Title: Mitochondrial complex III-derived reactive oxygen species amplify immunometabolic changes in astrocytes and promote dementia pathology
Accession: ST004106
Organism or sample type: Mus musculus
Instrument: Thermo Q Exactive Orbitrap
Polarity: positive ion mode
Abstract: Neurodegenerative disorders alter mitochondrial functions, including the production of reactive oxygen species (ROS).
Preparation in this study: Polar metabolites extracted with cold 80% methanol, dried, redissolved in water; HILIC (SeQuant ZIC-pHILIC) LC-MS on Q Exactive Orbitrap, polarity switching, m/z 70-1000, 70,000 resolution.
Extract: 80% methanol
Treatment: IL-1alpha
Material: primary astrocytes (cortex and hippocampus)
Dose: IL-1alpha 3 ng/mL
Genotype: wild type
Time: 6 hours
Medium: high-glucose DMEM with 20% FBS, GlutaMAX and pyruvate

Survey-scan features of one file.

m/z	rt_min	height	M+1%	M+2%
140.082	2.27	1.3e6	6	-
137.082	2.27	1.2e6	-	-
122.071	2.27	1.2e6	7	-
217.119	2.27	1.1e6	-	-
151.098	2.27	9.7e5	-	-
136.087	2.27	8.9e5	-	-
154.097	2.27	7.8e5	-	-
219.098	2.27	7.8e5	-	-
179.092	2.27	7.7e5	9	-
125.082	2.27	7.3e5	-	-
163.097	2.27	7.0e5	-	-
152.082	2.27	5.6e5	-	-
193.108	2.27	5.6e5	-	-
166.097	2.27	5.4e5	-	-
175.097	2.27	5.3e5	-	-
220.119	2.27	5.3e5	-	-
149.082	2.27	5.3e5	-	-
115.086	2.27	5.0e5	-	-
155.092	2.27	4.7e5	-	-
167.092	2.27	4.7e5	-	-
165.113	2.27	4.6e5	-	-
127.086	2.27	4.6e5	-	-
101.071	2.34	1.7e6	4	-
98.071	2.34	1.4e6	-	-
112.087	2.34	1.4e6	5	-
97.076	2.34	9.5e5	-	-
85.076	2.34	5.1e5	-	-
110.071	2.34	4.8e5	-	-
496.339	2.40	5.4e6	-	-
494.323	2.40	6.0e5	27	-
83.060	2.42	7.2e6	-	-
195.122	2.68	8.1e5	8	-
81.045	2.74	1.6e6	-	-
83.060	2.77	5.2e6	-	-
151.096	2.90	8.3e5	7	-
244.190	2.90	7.3e5	14	-
226.180	2.90	5.2e5	11	-
247.166	2.97	1.5e6	13	-
79.021	3.01	1.2e6	-	-
79.021	3.12	4.7e7	-	-
